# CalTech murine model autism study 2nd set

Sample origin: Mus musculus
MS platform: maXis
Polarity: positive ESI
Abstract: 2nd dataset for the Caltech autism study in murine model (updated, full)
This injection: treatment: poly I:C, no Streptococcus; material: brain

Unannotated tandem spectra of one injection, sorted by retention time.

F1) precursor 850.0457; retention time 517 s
```
- 808.007 | 100;
- 850.050 | 32;
- 305.983 | 20;
- 675.979 | 10;
- 809.039 | 10;
- 647.638 | 9;
- 194.119 | 9;
- 833.554 | 9;
- 846.662 | 8;
- 367.208 | 7;
- 452.933 | 7;
- 799.816 | 7;
- 124.989 | 7;
- 846.550 | 7;
- 478.329 | 7;
- 564.684 | 7;
- 784.541 | 7;
- 190.093 | 6;
- 146.982 | 6;
- 506.361 | 6;
- 775.201 | 6;
- 185.073 | 6
```

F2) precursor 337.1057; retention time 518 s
```
- 337.110 | 100;
- 335.217 | 25;
- 325.898 | 13;
- 139.118 | 12;
- 292.836 | 11;
- 189.102 | 10;
- 250.981 | 10;
- 335.190 | 8;
- 125.135 | 8;
- 254.252 | 8;
- 87.045 | 7;
- 236.133 | 7
```

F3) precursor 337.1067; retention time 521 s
```
- 337.104 | 100;
- 298.313 | 52;
- 314.246 | 10;
- 95.087 | 9;
- 335.227 | 8;
- 299.316 | 7;
- 225.157 | 6;
- 173.071 | 5;
- 314.089 | 3
```

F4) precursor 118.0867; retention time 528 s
```
- 118.088 | 100;
- 76.934 | 8
```

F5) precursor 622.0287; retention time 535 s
```
- 622.029 | 100;
- 540.007 | 10;
- 475.989 | 9;
- 477.995 | 8;
- 292.927 | 5;
- 175.130 | 4;
- 275.999 | 4;
- 557.988 | 4;
- 619.347 | 4;
- 226.029 | 3;
- 331.956 | 3;
- 246.925 | 3;
- 391.977 | 3;
- 206.967 | 3;
- 190.906 | 3;
- 87.048 | 3;
- 147.954 | 3;
- 224.984 | 3;
- 228.969 | 3;
- 254.925 | 3;
- 393.979 | 3;
- 414.003 | 3
```

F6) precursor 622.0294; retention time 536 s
```
- 622.027 | 100;
- 540.003 | 13;
- 87.046 | 11;
- 455.994 | 8;
- 269.942 | 6;
- 245.938 | 6;
- 620.385 | 5;
- 351.956 | 5;
- 558.018 | 5;
- 477.994 | 5;
- 610.280 | 4;
- 413.981 | 4;
- 619.374 | 4;
- 341.265 | 4;
- 352.946 | 4;
- 184.072 | 4;
- 332.965 | 4;
- 498.217 | 4;
- 185.957 | 4;
- 190.973 | 4;
- 478.329 | 4;
- 283.959 | 3
```

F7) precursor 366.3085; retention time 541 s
```
- 184.075 | 100;
- 264.270 | 67;
- 357.305 | 32;
- 284.306 | 9;
- 85.101 | 9;
- 265.273 | 9;
- 357.806 | 7;
- 185.079 | 7;
- 125.001 | 6;
- 357.272 | 6;
- 124.981 | 6;
- 265.766 | 6;
- 193.148 | 5;
- 364.194 | 5;
- 81.068 | 5;
- 109.101 | 4;
- 184.047 | 4;
- 135.122 | 4;
- 186.078 | 4;
- 205.198 | 4;
- 265.103 | 4;
- 267.264 | 4
```

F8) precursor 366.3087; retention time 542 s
```
- 184.074 | 100;
- 264.269 | 56;
- 357.303 | 19;
- 265.273 | 15;
- 125.000 | 8;
- 185.078 | 7;
- 357.808 | 5;
- 356.313 | 5;
- 264.222 | 5;
- 204.074 | 4;
- 184.037 | 3;
- 277.907 | 3;
- 251.185 | 3;
- 184.895 | 3;
- 164.155 | 3;
- 358.295 | 3;
- 250.259 | 2;
- 357.840 | 2;
- 91.051 | 2;
- 224.171 | 2;
- 238.089 | 2;
- 358.351 | 2
```

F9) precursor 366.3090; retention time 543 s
```
- 264.269 | 100;
- 184.074 | 92;
- 357.306 | 29;
- 125.002 | 14;
- 265.266 | 13;
- 185.079 | 9;
- 357.806 | 8;
- 187.088 | 5;
- 252.248 | 5;
- 86.111 | 5;
- 97.100 | 4;
- 95.084 | 4;
- 329.269 | 4;
- 152.150 | 4;
- 166.067 | 4;
- 304.173 | 4;
- 104.108 | 4;
- 184.036 | 4;
- 284.298 | 3;
- 264.209 | 3;
- 265.146 | 3;
- 247.204 | 3
```

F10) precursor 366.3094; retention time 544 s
```
- 184.075 | 100;
- 264.270 | 68;
- 357.303 | 37;
- 125.000 | 24;
- 185.075 | 10;
- 265.273 | 10;
- 357.812 | 9;
- 173.138 | 6;
- 267.271 | 5;
- 193.198 | 5;
- 208.190 | 4;
- 83.082 | 4;
- 86.097 | 4;
- 341.355 | 4;
- 363.168 | 4;
- 358.308 | 3;
- 135.116 | 3;
- 326.338 | 3;
- 358.821 | 3;
- 265.203 | 3;
- 357.778 | 3;
- 99.116 | 3
```

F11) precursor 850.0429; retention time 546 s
```
- 808.006 | 100;
- 184.074 | 55;
- 850.041 | 35;
- 305.981 | 30;
- 808.989 | 25;
- 807.929 | 12;
- 848.476 | 11;
- 366.141 | 9;
- 681.398 | 8;
- 752.544 | 8;
- 847.599 | 7;
- 206.921 | 7;
- 123.122 | 7;
- 799.566 | 7;
- 124.999 | 6;
- 784.552 | 6;
- 840.758 | 6;
- 300.999 | 6;
- 548.540 | 6;
- 676.503 | 6;
- 308.291 | 6;
- 675.978 | 6
```

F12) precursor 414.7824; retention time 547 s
```
- 403.276 | 100;
- 184.077 | 92;
- 394.262 | 73;
- 404.272 | 44;
- 404.774 | 40;
- 125.000 | 29;
- 385.265 | 24;
- 339.225 | 21;
- 337.212 | 20;
- 394.769 | 18;
- 357.232 | 16;
- 405.283 | 16;
- 285.686 | 15;
- 395.774 | 15;
- 210.025 | 15;
- 128.118 | 14;
- 386.230 | 13;
- 393.270 | 13;
- 403.742 | 13;
- 300.159 | 13;
- 402.275 | 13;
- 406.266 | 12
```

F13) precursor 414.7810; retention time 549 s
```
- 403.775 | 100;
- 184.075 | 98;
- 403.273 | 64;
- 394.278 | 55;
- 404.275 | 45;
- 295.157 | 26;
- 392.756 | 24;
- 405.204 | 23;
- 412.379 | 22;
- 125.001 | 21;
- 128.119 | 21;
- 294.678 | 21;
- 339.229 | 21;
- 250.069 | 21;
- 321.222 | 21;
- 405.763 | 19;
- 264.272 | 19;
- 258.044 | 18;
- 108.871 | 18;
- 149.057 | 18;
- 329.179 | 18;
- 109.103 | 18
```

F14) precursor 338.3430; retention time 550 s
```
- 338.343 | 100;
- 321.310 | 16;
- 177.162 | 11;
- 331.865 | 10;
- 125.135 | 9;
- 247.252 | 9;
- 257.091 | 9;
- 274.827 | 9;
- 111.082 | 8;
- 237.114 | 8;
- 127.105 | 7;
- 183.176 | 7;
- 276.012 | 7;
- 149.132 | 7;
- 154.013 | 7;
- 97.103 | 7;
- 184.074 | 7;
- 269.248 | 7;
- 181.165 | 6;
- 279.266 | 6;
- 154.131 | 5;
- 240.211 | 5
```

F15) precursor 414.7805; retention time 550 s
```
- 184.074 | 100;
- 403.272 | 81;
- 413.265 | 40;
- 394.271 | 32;
- 403.785 | 26;
- 404.776 | 24;
- 403.768 | 23;
- 404.268 | 20;
- 339.221 | 16;
- 258.014 | 15;
- 404.235 | 14;
- 280.132 | 14;
- 405.277 | 14;
- 368.247 | 13;
- 255.014 | 13;
- 395.054 | 12;
- 322.207 | 12;
- 357.233 | 11;
- 110.103 | 11;
- 369.293 | 11;
- 277.155 | 10;
- 392.760 | 10
```

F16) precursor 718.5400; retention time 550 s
```
- 577.520 | 100;
- 718.549 | 70;
- 578.524 | 68;
- 184.074 | 38;
- 149.136 | 13;
- 454.297 | 12;
- 117.094 | 11;
- 579.524 | 9;
- 313.271 | 8;
- 641.102 | 8;
- 564.361 | 8;
- 86.058 | 8;
- 332.264 | 8;
- 325.291 | 7;
- 451.792 | 7;
- 331.850 | 7;
- 234.193 | 7;
- 716.404 | 7;
- 339.284 | 6;
- 620.423 | 6;
- 166.077 | 6;
- 436.266 | 6
```

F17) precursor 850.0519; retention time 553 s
```
- 807.997 | 100;
- 305.981 | 30;
- 184.072 | 27;
- 850.042 | 20;
- 206.057 | 16;
- 809.000 | 16;
- 846.616 | 12;
- 563.973 | 11;
- 846.510 | 11;
- 264.272 | 11;
- 306.980 | 11;
- 146.981 | 10;
- 829.772 | 10;
- 808.889 | 10;
- 706.851 | 9;
- 436.106 | 9;
- 245.897 | 7;
- 543.974 | 7;
- 814.393 | 7;
- 847.573 | 7;
- 146.958 | 7;
- 282.288 | 7
```

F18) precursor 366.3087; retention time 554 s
```
- 184.075 | 100;
- 264.271 | 69;
- 357.305 | 25;
- 357.803 | 11;
- 86.097 | 7;
- 265.275 | 7;
- 358.306 | 6;
- 125.001 | 5;
- 185.079 | 4;
- 357.218 | 3;
- 81.071 | 2;
- 150.014 | 2;
- 322.267 | 2
```

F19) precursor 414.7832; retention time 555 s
```
- 184.074 | 100;
- 403.274 | 52;
- 403.771 | 42;
- 394.263 | 31;
- 404.771 | 20;
- 264.269 | 19;
- 404.272 | 19;
- 386.738 | 16;
- 339.222 | 14;
- 385.276 | 14;
- 404.241 | 14;
- 185.079 | 14;
- 395.267 | 14;
- 197.035 | 13;
- 397.288 | 13;
- 320.218 | 12;
- 220.040 | 10;
- 139.017 | 10;
- 295.154 | 10;
- 394.774 | 10;
- 148.992 | 9;
- 258.108 | 9
```

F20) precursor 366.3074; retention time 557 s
```
- 184.074 | 100;
- 264.270 | 64;
- 357.304 | 28;
- 357.803 | 18;
- 265.274 | 10;
- 185.081 | 5;
- 125.002 | 4;
- 86.095 | 4;
- 158.154 | 4;
- 123.112 | 3;
- 85.099 | 3;
- 109.102 | 3;
- 357.230 | 3;
- 137.126 | 3;
- 284.296 | 3;
- 358.311 | 2;
- 267.253 | 2;
- 169.181 | 2;
- 123.044 | 2;
- 165.167 | 2
```

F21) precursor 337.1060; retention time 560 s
```
- 337.106 | 100;
- 184.168 | 15;
- 335.217 | 13;
- 321.311 | 11;
- 335.130 | 10;
- 161.127 | 9;
- 203.026 | 9;
- 199.063 | 9;
- 335.270 | 9;
- 110.106 | 8;
- 222.901 | 7;
- 262.104 | 7;
- 296.332 | 6;
- 218.835 | 5;
- 284.296 | 5
```

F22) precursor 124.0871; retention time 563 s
```
- 124.088 | 100;
- 115.967 | 12
```

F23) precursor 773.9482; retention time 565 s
```
- 184.076 | 100;
- 264.270 | 39;
- 633.585 | 38;
- 204.089 | 37;
- 366.142 | 22;
- 548.537 | 22;
- 185.078 | 18;
- 385.275 | 17;
- 274.097 | 16;
- 634.600 | 16;
- 186.076 | 15;
- 144.065 | 13;
- 265.276 | 11;
- 753.588 | 10;
- 389.314 | 10;
- 214.073 | 8;
- 282.272 | 8;
- 637.570 | 8;
- 126.053 | 8;
- 694.003 | 8;
- 138.057 | 7;
- 754.575 | 7
```

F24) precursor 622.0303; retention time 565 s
```
- 622.032 | 100;
- 619.370 | 10;
- 620.381 | 9;
- 540.008 | 8;
- 241.947 | 5;
- 245.937 | 5;
- 455.982 | 5;
- 331.950 | 4;
- 573.362 | 4;
- 272.926 | 3;
- 475.984 | 3;
- 186.021 | 3;
- 204.971 | 3;
- 393.965 | 3;
- 243.935 | 3;
- 618.387 | 3;
- 229.927 | 3;
- 270.949 | 3;
- 285.176 | 3;
- 395.103 | 3;
- 287.951 | 3;
- 310.923 | 3
```

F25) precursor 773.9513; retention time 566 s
```
- 184.074 | 100;
- 204.089 | 37;
- 264.270 | 18;
- 366.139 | 18;
- 633.583 | 14;
- 274.091 | 14;
- 252.269 | 13;
- 634.585 | 12;
- 186.075 | 11;
- 385.278 | 11;
- 389.308 | 10;
- 629.548 | 10;
- 144.066 | 9;
- 292.103 | 8;
- 548.541 | 8;
- 126.054 | 7;
- 762.625 | 7;
- 637.558 | 7;
- 167.040 | 6;
- 710.598 | 6;
- 294.323 | 5;
- 124.998 | 5
```

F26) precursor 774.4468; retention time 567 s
```
- 184.074 | 100;
- 264.269 | 44;
- 366.139 | 23;
- 633.582 | 21;
- 204.087 | 19;
- 274.090 | 15;
- 385.271 | 15;
- 186.079 | 14;
- 634.584 | 14;
- 144.067 | 13;
- 126.055 | 13;
- 367.141 | 10;
- 548.548 | 9;
- 770.560 | 9;
- 138.054 | 9;
- 530.536 | 7;
- 308.304 | 7;
- 548.512 | 7;
- 637.568 | 7;
- 549.547 | 6;
- 121.102 | 6;
- 195.004 | 6
```

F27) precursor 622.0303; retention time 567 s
```
- 622.029 | 100;
- 619.370 | 11;
- 475.995 | 8;
- 620.366 | 5;
- 245.940 | 5;
- 559.033 | 5;
- 393.975 | 4;
- 191.999 | 4;
- 373.965 | 4;
- 539.997 | 4;
- 351.956 | 4;
- 274.097 | 4;
- 125.990 | 3;
- 288.931 | 3;
- 226.984 | 3;
- 558.011 | 3;
- 178.035 | 3;
- 619.319 | 3;
- 117.090 | 3;
- 243.942 | 3;
- 292.924 | 3;
- 337.367 | 3
```

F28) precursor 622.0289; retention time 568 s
```
- 622.028 | 100;
- 540.003 | 11;
- 269.938 | 8;
- 619.393 | 4;
- 455.991 | 4;
- 285.948 | 4;
- 393.963 | 4;
- 620.379 | 4;
- 351.971 | 3;
- 619.367 | 3;
- 331.948 | 3;
- 415.972 | 3;
- 160.110 | 3;
- 336.957 | 3;
- 416.975 | 3;
- 573.372 | 3;
- 579.415 | 3;
- 393.269 | 3;
- 413.985 | 3;
- 353.951 | 2;
- 268.905 | 2;
- 229.924 | 2
```

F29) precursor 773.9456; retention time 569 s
```
- 184.075 | 100;
- 366.143 | 44;
- 204.087 | 41;
- 264.269 | 36;
- 637.558 | 21;
- 274.090 | 19;
- 548.546 | 19;
- 186.079 | 14;
- 633.584 | 13;
- 770.573 | 13;
- 754.582 | 12;
- 292.107 | 11;
- 144.067 | 10;
- 126.056 | 9;
- 634.577 | 9;
- 282.281 | 8;
- 389.298 | 8;
- 566.551 | 8;
- 710.583 | 8;
- 252.269 | 8;
- 385.278 | 7;
- 138.055 | 7
```

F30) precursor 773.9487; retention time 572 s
```
- 184.075 | 100;
- 264.269 | 48;
- 366.139 | 41;
- 204.087 | 24;
- 274.094 | 23;
- 633.580 | 18;
- 292.104 | 16;
- 186.075 | 16;
- 548.545 | 14;
- 138.054 | 12;
- 549.546 | 11;
- 770.561 | 10;
- 732.614 | 9;
- 265.270 | 8;
- 637.547 | 8;
- 385.279 | 8;
- 693.992 | 7;
- 175.133 | 6;
- 634.582 | 6;
- 731.594 | 6;
- 591.553 | 6;
- 205.088 | 6
```

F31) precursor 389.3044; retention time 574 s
```
- 389.304 | 100;
- 387.200 | 17;
- 281.171 | 5;
- 314.146 | 5;
- 294.851 | 4;
- 387.373 | 4;
- 342.173 | 3;
- 233.942 | 3;
- 264.276 | 3
```

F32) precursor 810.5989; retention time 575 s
```
- 184.075 | 100;
- 810.597 | 75;
- 146.983 | 18;
- 808.586 | 18;
- 627.537 | 14;
- 751.521 | 10;
- 185.074 | 10;
- 790.542 | 6;
- 86.097 | 5;
- 752.532 | 5;
- 628.542 | 4;
- 806.552 | 4;
- 605.568 | 4;
- 606.561 | 3;
- 164.993 | 3;
- 808.510 | 3;
- 207.999 | 3;
- 807.570 | 3;
- 791.545 | 2;
- 605.451 | 2;
- 125.002 | 2;
- 443.256 | 2
```

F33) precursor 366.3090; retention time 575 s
```
- 184.074 | 100;
- 264.272 | 64;
- 357.300 | 20;
- 265.275 | 11;
- 124.998 | 9;
- 85.102 | 8;
- 284.294 | 8;
- 186.077 | 6;
- 357.807 | 6;
- 82.062 | 4;
- 122.915 | 4;
- 97.102 | 4;
- 198.227 | 4;
- 263.929 | 3;
- 265.235 | 3;
- 308.254 | 3;
- 329.267 | 3;
- 262.261 | 3;
- 275.269 | 3;
- 289.259 | 3;
- 85.024 | 3;
- 347.172 | 2
```

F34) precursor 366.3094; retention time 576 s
```
- 184.073 | 100;
- 264.272 | 84;
- 357.296 | 17;
- 86.097 | 8;
- 251.109 | 7;
- 124.999 | 6;
- 186.085 | 6;
- 357.803 | 6;
- 284.291 | 6;
- 265.275 | 6;
- 99.116 | 5;
- 135.120 | 4;
- 87.042 | 4;
- 177.164 | 4;
- 83.087 | 4;
- 122.098 | 4;
- 198.178 | 3;
- 222.226 | 3;
- 357.761 | 3;
- 185.081 | 3;
- 124.979 | 3;
- 252.104 | 3
```

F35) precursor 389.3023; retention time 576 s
```
- 389.305 | 100;
- 387.192 | 25;
- 177.115 | 11;
- 285.899 | 10;
- 150.026 | 10;
- 346.662 | 9;
- 200.155 | 9;
- 249.077 | 8;
- 310.836 | 7;
- 370.279 | 7;
- 387.268 | 7;
- 149.022 | 6;
- 236.102 | 6;
- 367.297 | 6;
- 276.119 | 6;
- 387.238 | 5;
- 264.269 | 4
```

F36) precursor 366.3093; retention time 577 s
```
- 184.075 | 100;
- 264.271 | 53;
- 357.304 | 22;
- 357.804 | 11;
- 358.309 | 10;
- 265.273 | 7;
- 186.075 | 5;
- 357.836 | 4;
- 185.077 | 4;
- 264.211 | 4;
- 184.018 | 4;
- 357.741 | 3;
- 264.802 | 3;
- 265.229 | 3;
- 351.095 | 3;
- 86.098 | 3;
- 95.086 | 3;
- 322.267 | 3;
- 126.005 | 3;
- 247.241 | 3;
- 249.149 | 3;
- 267.255 | 3
```

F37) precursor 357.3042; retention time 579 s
```
- 184.076 | 100;
- 265.274 | 28;
- 264.264 | 19;
- 355.232 | 17;
- 185.078 | 13;
- 184.806 | 12;
- 171.137 | 12;
- 355.280 | 12;
- 279.230 | 10;
- 267.274 | 10;
- 355.380 | 10;
- 269.307 | 8;
- 333.870 | 7;
- 188.018 | 6
```

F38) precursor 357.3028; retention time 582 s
```
- 184.076 | 100;
- 264.271 | 22;
- 355.280 | 22;
- 265.275 | 14;
- 357.299 | 10;
- 185.075 | 10;
- 283.297 | 9;
- 191.911 | 7;
- 219.073 | 6;
- 224.165 | 6;
- 267.277 | 6;
- 301.220 | 6;
- 183.036 | 6;
- 133.976 | 5;
- 312.185 | 5;
- 339.195 | 5;
- 336.885 | 4;
- 284.298 | 4
```

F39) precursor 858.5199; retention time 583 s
```
- 207.999 | 100;
- 858.522 | 82;
- 184.073 | 24;
- 120.964 | 18;
- 674.507 | 15;
- 854.529 | 15;
- 651.539 | 14;
- 305.990 | 14;
- 717.488 | 12;
- 797.527 | 12;
- 855.512 | 12;
- 265.272 | 11;
- 284.000 | 11;
- 652.541 | 10;
- 605.557 | 9;
- 673.529 | 9;
- 117.053 | 9;
- 673.503 | 8;
- 487.228 | 8;
- 625.382 | 8;
- 538.528 | 8;
- 110.023 | 7
```

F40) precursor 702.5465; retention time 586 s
```
- 702.539 | 100;
- 339.293 | 84;
- 698.956 | 62;
- 699.462 | 48;
- 364.267 | 43;
- 699.963 | 33;
- 340.299 | 32;
- 313.246 | 23;
- 313.283 | 22;
- 561.533 | 14;
- 390.277 | 13;
- 562.534 | 13;
- 311.094 | 12;
- 392.306 | 12;
- 318.966 | 11;
- 430.080 | 11;
- 588.808 | 11;
- 637.917 | 11;
- 216.915 | 11;
- 178.939 | 10;
- 551.998 | 10;
- 224.122 | 10
```

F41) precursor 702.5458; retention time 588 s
```
- 339.290 | 100;
- 702.536 | 83;
- 698.957 | 45;
- 561.525 | 39;
- 699.447 | 36;
- 313.276 | 34;
- 364.263 | 32;
- 562.536 | 25;
- 699.956 | 22;
- 340.293 | 20;
- 698.913 | 20;
- 462.302 | 18;
- 184.077 | 17;
- 563.539 | 16;
- 429.085 | 10;
- 700.990 | 10;
- 265.252 | 10;
- 279.265 | 10;
- 139.082 | 9;
- 292.299 | 9;
- 699.911 | 9;
- 98.068 | 9
```

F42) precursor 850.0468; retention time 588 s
```
- 808.006 | 100;
- 850.049 | 13;
- 809.022 | 13;
- 184.077 | 9;
- 847.625 | 9;
- 675.978 | 8;
- 606.551 | 7;
- 431.943 | 5;
- 805.522 | 5;
- 676.997 | 5;
- 781.549 | 5;
- 785.579 | 5;
- 788.610 | 4;
- 802.444 | 4;
- 87.047 | 4;
- 185.079 | 4;
- 264.273 | 4;
- 311.243 | 4;
- 695.002 | 4;
- 808.933 | 4;
- 829.543 | 4;
- 305.968 | 4
```

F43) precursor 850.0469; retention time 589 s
```
- 807.994 | 100;
- 850.053 | 47;
- 809.003 | 43;
- 675.980 | 22;
- 184.074 | 19;
- 305.974 | 18;
- 805.543 | 18;
- 846.562 | 18;
- 543.956 | 17;
- 245.945 | 12;
- 808.891 | 12;
- 788.599 | 12;
- 303.989 | 12;
- 563.975 | 10;
- 655.972 | 10;
- 675.842 | 10;
- 835.532 | 10;
- 304.978 | 9;
- 340.252 | 9;
- 419.994 | 9;
- 676.486 | 9;
- 754.519 | 9
```

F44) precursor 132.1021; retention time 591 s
```
- 132.101 | 100;
- 109.025 | 38;
- 115.964 | 36;
- 86.092 | 31;
- 107.013 | 22;
- 100.013 | 20;
- 111.019 | 19;
- 90.055 | 18;
- 113.016 | 18;
- 120.027 | 16;
- 120.007 | 13
```

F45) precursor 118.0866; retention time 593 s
```
- 118.087 | 100;
- 104.941 | 2
```

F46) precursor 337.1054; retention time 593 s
```
- 337.102 | 100;
- 85.068 | 12;
- 167.020 | 10;
- 335.180 | 7;
- 335.221 | 7;
- 81.069 | 7;
- 271.062 | 6;
- 275.164 | 5;
- 317.203 | 5
```

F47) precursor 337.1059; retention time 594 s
```
- 337.106 | 100;
- 305.950 | 13;
- 268.937 | 11;
- 112.038 | 9;
- 114.095 | 9;
- 335.227 | 7;
- 261.027 | 7;
- 170.150 | 7;
- 256.838 | 6;
- 320.343 | 6;
- 133.979 | 6;
- 85.063 | 6;
- 251.164 | 6;
- 314.898 | 6;
- 293.082 | 5;
- 186.057 | 4;
- 333.944 | 3
```

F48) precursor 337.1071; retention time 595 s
```
- 337.105 | 100;
- 335.228 | 17;
- 266.187 | 16;
- 235.123 | 12;
- 301.217 | 11;
- 151.112 | 10;
- 298.312 | 10;
- 241.080 | 6;
- 312.902 | 5
```

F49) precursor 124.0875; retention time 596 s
```
- 124.087 | 100;
- 116.970 | 6
```

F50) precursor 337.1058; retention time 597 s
```
- 337.103 | 100;
- 335.218 | 17;
- 296.336 | 15;
- 93.028 | 12;
- 97.100 | 11;
- 308.906 | 11;
- 317.170 | 10;
- 335.151 | 10;
- 291.089 | 9;
- 256.916 | 9;
- 172.077 | 8;
- 277.182 | 8;
- 179.090 | 8;
- 201.071 | 7;
- 334.835 | 7;
- 125.022 | 5
```

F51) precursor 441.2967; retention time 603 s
```
- 441.297 | 100;
- 357.180 | 14;
- 359.187 | 12;
- 107.086 | 7;
- 339.193 | 7;
- 358.187 | 7;
- 406.225 | 7;
- 86.097 | 7;
- 289.149 | 7;
- 109.100 | 6;
- 153.018 | 6;
- 233.149 | 6;
- 209.083 | 6;
- 189.016 | 6;
- 184.072 | 6;
- 338.187 | 6;
- 130.999 | 5;
- 145.102 | 5;
- 163.017 | 5;
- 261.048 | 5;
- 438.238 | 5;
- 426.918 | 5
```

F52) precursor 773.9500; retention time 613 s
```
- 184.075 | 100;
- 204.087 | 56;
- 629.556 | 42;
- 366.139 | 39;
- 264.269 | 27;
- 634.591 | 25;
- 274.092 | 23;
- 633.593 | 23;
- 770.581 | 18;
- 630.553 | 17;
- 186.076 | 16;
- 275.093 | 14;
- 138.059 | 13;
- 126.056 | 13;
- 548.544 | 12;
- 591.540 | 10;
- 167.981 | 10;
- 530.534 | 10;
- 367.139 | 9;
- 265.271 | 9;
- 635.598 | 9;
- 770.677 | 8
```

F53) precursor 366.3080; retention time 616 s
```
- 184.074 | 100;
- 264.271 | 25;
- 351.154 | 13;
- 364.352 | 13;
- 357.807 | 12;
- 345.796 | 12;
- 357.269 | 11;
- 184.891 | 11;
- 111.120 | 11;
- 357.303 | 10;
- 240.937 | 9;
- 364.236 | 9;
- 265.266 | 7;
- 364.184 | 7;
- 95.087 | 7;
- 187.087 | 6;
- 150.123 | 6;
- 164.153 | 6;
- 198.917 | 5;
- 267.228 | 5
```

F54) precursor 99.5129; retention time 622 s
```
- 88.003 | 100;
- 97.011 | 67;
- 96.955 | 46;
- 98.008 | 35
```

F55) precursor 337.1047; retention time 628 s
```
- 337.105 | 100;
- 335.226 | 31;
- 95.082 | 10;
- 292.256 | 9;
- 320.305 | 9;
- 184.891 | 8;
- 231.096 | 8;
- 117.975 | 7;
- 157.127 | 7;
- 303.197 | 7;
- 335.196 | 6;
- 199.027 | 6;
- 240.231 | 4
```

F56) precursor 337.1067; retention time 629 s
```
- 337.106 | 100;
- 151.097 | 12;
- 249.067 | 6;
- 295.034 | 6;
- 80.951 | 5;
- 254.899 | 5;
- 335.228 | 5;
- 335.305 | 5;
- 226.257 | 4;
- 289.165 | 3;
- 319.278 | 3
```

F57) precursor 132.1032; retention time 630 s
```
- 86.095 | 100;
- 132.104 | 98;
- 112.020 | 65;
- 97.012 | 40;
- 120.027 | 28;
- 109.014 | 25;
- 97.986 | 22;
- 79.001 | 18;
- 111.020 | 16;
- 121.968 | 12;
- 90.019 | 11;
- 109.001 | 10;
- 116.020 | 10
```

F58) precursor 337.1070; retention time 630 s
```
- 337.108 | 100;
- 335.215 | 20;
- 326.916 | 13;
- 324.236 | 13;
- 291.162 | 10;
- 75.967 | 10;
- 199.029 | 10;
- 97.062 | 8;
- 290.120 | 8;
- 254.249 | 8;
- 291.184 | 8;
- 197.081 | 7;
- 293.072 | 7;
- 335.180 | 6;
- 218.873 | 5
```

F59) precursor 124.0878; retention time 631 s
```
- 124.086 | 100;
- 115.962 | 5;
- 116.971 | 3
```

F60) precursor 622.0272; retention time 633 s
```
- 622.028 | 100;
- 288.930 | 12;
- 619.373 | 11;
- 619.317 | 9;
- 287.946 | 8;
- 620.370 | 8;
- 331.957 | 7;
- 558.020 | 6;
- 540.005 | 6;
- 351.966 | 5;
- 620.337 | 5;
- 289.944 | 5;
- 413.972 | 5;
- 349.958 | 5;
- 457.991 | 4;
- 269.932 | 4;
- 309.955 | 4;
- 333.956 | 4;
- 393.965 | 4;
- 202.965 | 3;
- 179.991 | 3;
- 283.005 | 3
```
